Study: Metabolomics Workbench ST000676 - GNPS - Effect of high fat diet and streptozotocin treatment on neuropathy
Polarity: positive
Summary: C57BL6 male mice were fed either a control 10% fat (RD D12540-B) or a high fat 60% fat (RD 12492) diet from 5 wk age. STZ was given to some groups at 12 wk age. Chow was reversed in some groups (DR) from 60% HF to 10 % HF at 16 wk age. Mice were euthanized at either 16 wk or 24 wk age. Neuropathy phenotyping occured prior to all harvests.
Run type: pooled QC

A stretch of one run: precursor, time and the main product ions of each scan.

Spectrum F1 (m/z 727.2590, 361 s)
| m/z | RA |
| ----- | ----- |
| 542.4988 | 5 |
| 543.4795 | 11 |
| 544.5048 | 38 |
| 666.4712 | 8 |
| 667.4803 | 16 |
| 667.5076 | 12 |
| 668.4930 | 100 |
| 725.5480 | 15 |

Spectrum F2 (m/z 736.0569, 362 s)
| m/z | RA |
| ----- | ----- |
| 184.0721 | 99 |
| 185.0759 | 45 |
| 186.0788 | 38 |
| 522.5400 | 8 |
| 552.5455 | 19 |
| 706.5125 | 9 |
| 732.5532 | 28 |
| 736.0598 | 100 |

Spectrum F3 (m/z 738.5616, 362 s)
| m/z | RA |
| ----- | ----- |
| 184.0686 | 2 |
| 313.2672 | 5 |
| 549.4742 | 2 |
| 549.5007 | 2 |
| 597.4894 | 45 |
| 666.5149 | 3 |
| 679.5000 | 8 |
| 738.5659 | 100 |

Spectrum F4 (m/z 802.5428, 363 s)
| m/z | RA |
| ----- | ----- |
| 124.9942 | 1 |
| 146.9804 | 1 |
| 184.0715 | 6 |
| 219.1743 | 14 |
| 220.1813 | 7 |
| 619.4547 | 7 |
| 619.4816 | 3 |
| 743.4620 | 7 |
| 743.5111 | 1 |
| 744.5184 | 2 |
| 744.5490 | 13 |
| 744.5988 | 1 |
| 785.4936 | 1 |
| 785.5377 | 5 |
| 802.5544 | 100 |

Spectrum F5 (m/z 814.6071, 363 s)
| m/z | RA |
| ----- | ----- |
| 184.0734 | 42 |
| 629.5424 | 5 |
| 673.5154 | 10 |
| 673.5427 | 5 |
| 755.5189 | 6 |
| 756.5570 | 100 |
| 796.5950 | 4 |
| 806.5754 | 29 |
| 811.9940 | 4 |

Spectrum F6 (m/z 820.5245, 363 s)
| m/z | RA |
| ----- | ----- |
| 184.0746 | 100 |
| 733.5510 | 88 |
| 761.4484 | 80 |

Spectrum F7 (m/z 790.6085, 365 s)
| m/z | RA |
| ----- | ----- |
| 184.0734 | 17 |
| 369.3569 | 6 |
| 649.5200 | 8 |
| 732.5547 | 100 |

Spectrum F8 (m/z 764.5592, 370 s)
| m/z | RA |
| ----- | ----- |
| 184.0732 | 17 |
| 524.3142 | 1 |
| 623.5031 | 14 |
| 764.5594 | 100 |

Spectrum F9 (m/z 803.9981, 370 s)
| m/z | RA |
| ----- | ----- |
| 146.9799 | 5 |
| 184.0742 | 52 |
| 185.0795 | 7 |
| 599.5023 | 5 |
| 621.4876 | 83 |
| 745.4843 | 100 |
| 758.5579 | 14 |
| 758.5952 | 8 |
| 782.5555 | 22 |
| 782.5917 | 15 |
| 783.5790 | 39 |
| 784.5754 | 10 |
| 784.6046 | 6 |

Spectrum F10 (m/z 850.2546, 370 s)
| m/z | RA |
| ----- | ----- |
| 223.0640 | 2 |
| 267.0005 | 3 |
| 281.0521 | 6 |
| 297.0818 | 3 |
| 341.0170 | 7 |
| 355.0699 | 29 |
| 371.1022 | 24 |
| 415.0367 | 2 |
| 429.0881 | 11 |
| 445.1176 | 14 |
| 463.1286 | 2 |
| 503.1084 | 5 |
| 519.1426 | 2 |
| 577.1211 | 2 |
| 815.2125 | 13 |
| 847.5284 | 1 |
| 850.2490 | 100 |

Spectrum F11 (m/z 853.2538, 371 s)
| m/z | RA |
| ----- | ----- |
| 221.0878 | 4 |
| 266.9995 | 4 |
| 281.0506 | 7 |
| 282.0613 | 5 |
| 342.0290 | 6 |
| 343.0016 | 4 |
| 355.0734 | 8 |
| 356.0682 | 14 |
| 357.0665 | 12 |
| 371.0987 | 6 |
| 372.1067 | 11 |
| 373.0971 | 11 |
| 430.0902 | 5 |
| 432.0872 | 5 |
| 447.1280 | 6 |
| 506.1007 | 5 |
| 818.2133 | 16 |
| 853.2493 | 100 |

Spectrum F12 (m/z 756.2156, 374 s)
| m/z | RA |
| ----- | ----- |
| 125.0094 | 4 |
| 184.0724 | 100 |

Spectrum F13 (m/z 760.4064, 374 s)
| m/z | RA |
| ----- | ----- |
| 124.9996 | 6 |
| 184.0729 | 100 |
| 185.0759 | 47 |
| 186.0775 | 21 |
| 758.1455 | 8 |

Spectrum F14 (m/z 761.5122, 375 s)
| m/z | RA |
| ----- | ----- |
| 184.0734 | 100 |
| 185.0764 | 44 |
| 186.0779 | 32 |
| 187.0811 | 4 |
| 759.1514 | 5 |

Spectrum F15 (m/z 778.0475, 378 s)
| m/z | RA |
| ----- | ----- |
| 184.0727 | 4 |
| 478.3236 | 10 |
| 479.3331 | 3 |
| 502.3280 | 13 |
| 503.3338 | 3 |
| 575.4850 | 4 |
| 575.5146 | 3 |
| 576.4988 | 3 |
| 623.5129 | 2 |
| 649.4244 | 2 |
| 649.9224 | 2 |
| 664.2859 | 1 |
| 737.4525 | 1 |
| 738.4290 | 1 |
| 738.4538 | 2 |
| 758.5667 | 1 |
| 775.5564 | 1 |
| 778.0472 | 100 |

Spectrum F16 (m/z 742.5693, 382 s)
| m/z | RA |
| ----- | ----- |
| 184.0723 | 9 |
| 314.2814 | 5 |
| 599.5058 | 11 |
| 600.5097 | 16 |
| 601.5120 | 100 |

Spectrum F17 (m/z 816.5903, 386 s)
| m/z | RA |
| ----- | ----- |
| 184.0724 | 18 |
| 675.5363 | 2 |
| 758.5689 | 39 |
| 816.5918 | 100 |

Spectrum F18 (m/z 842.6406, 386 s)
| m/z | RA |
| ----- | ----- |
| 184.0729 | 11 |
| 784.5878 | 100 |
| 842.6392 | 24 |

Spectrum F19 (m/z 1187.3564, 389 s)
| m/z | RA |
| ----- | ----- |
| 184.0750 | 7 |
| 780.5475 | 9 |
| 784.5875 | 75 |
| 785.5930 | 6 |
| 806.5700 | 100 |
| 807.5522 | 5 |
| 807.5981 | 5 |
| 808.5778 | 15 |
| 1187.3621 | 68 |

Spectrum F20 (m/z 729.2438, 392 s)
| m/z | RA |
| ----- | ----- |
| 184.0699 | 100 |

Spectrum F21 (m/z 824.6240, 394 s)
| m/z | RA |
| ----- | ----- |
| 184.0723 | 27 |
| 185.0758 | 5 |
| 766.5712 | 100 |

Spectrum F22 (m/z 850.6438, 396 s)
| m/z | RA |
| ----- | ----- |
| 184.0748 | 10 |
| 792.5925 | 100 |
| 850.6370 | 37 |

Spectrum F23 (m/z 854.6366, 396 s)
| m/z | RA |
| ----- | ----- |
| 184.0737 | 15 |
| 767.5783 | 5 |
| 769.5857 | 5 |
| 795.5966 | 4 |
| 796.5919 | 100 |
| 837.5776 | 4 |
| 854.6274 | 58 |

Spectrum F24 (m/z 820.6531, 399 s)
| m/z | RA |
| ----- | ----- |
| 184.0738 | 49 |
| 185.0763 | 9 |
| 761.5917 | 15 |
| 762.5922 | 100 |

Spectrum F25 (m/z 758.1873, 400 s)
| m/z | RA |
| ----- | ----- |
| 184.0736 | 100 |

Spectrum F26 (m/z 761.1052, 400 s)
| m/z | RA |
| ----- | ----- |
| 86.0977 | 4 |
| 125.0003 | 9 |
| 184.0729 | 100 |
| 185.0752 | 8 |
| 758.1576 | 4 |

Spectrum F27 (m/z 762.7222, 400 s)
| m/z | RA |
| ----- | ----- |
| 124.9999 | 7 |
| 184.0727 | 100 |
| 185.0757 | 55 |
| 186.0774 | 30 |
| 760.1549 | 9 |

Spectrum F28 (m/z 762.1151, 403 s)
| m/z | RA |
| ----- | ----- |
| 125.0000 | 5 |
| 184.0735 | 100 |
| 185.0764 | 20 |

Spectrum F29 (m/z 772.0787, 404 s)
| m/z | RA |
| ----- | ----- |
| 184.0734 | 100 |
| 185.0773 | 11 |
| 760.5888 | 20 |
| 761.5887 | 20 |
| 772.0707 | 6 |

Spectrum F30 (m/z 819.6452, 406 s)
| m/z | RA |
| ----- | ----- |
| 184.0726 | 33 |
| 760.5847 | 8 |
| 761.5880 | 100 |
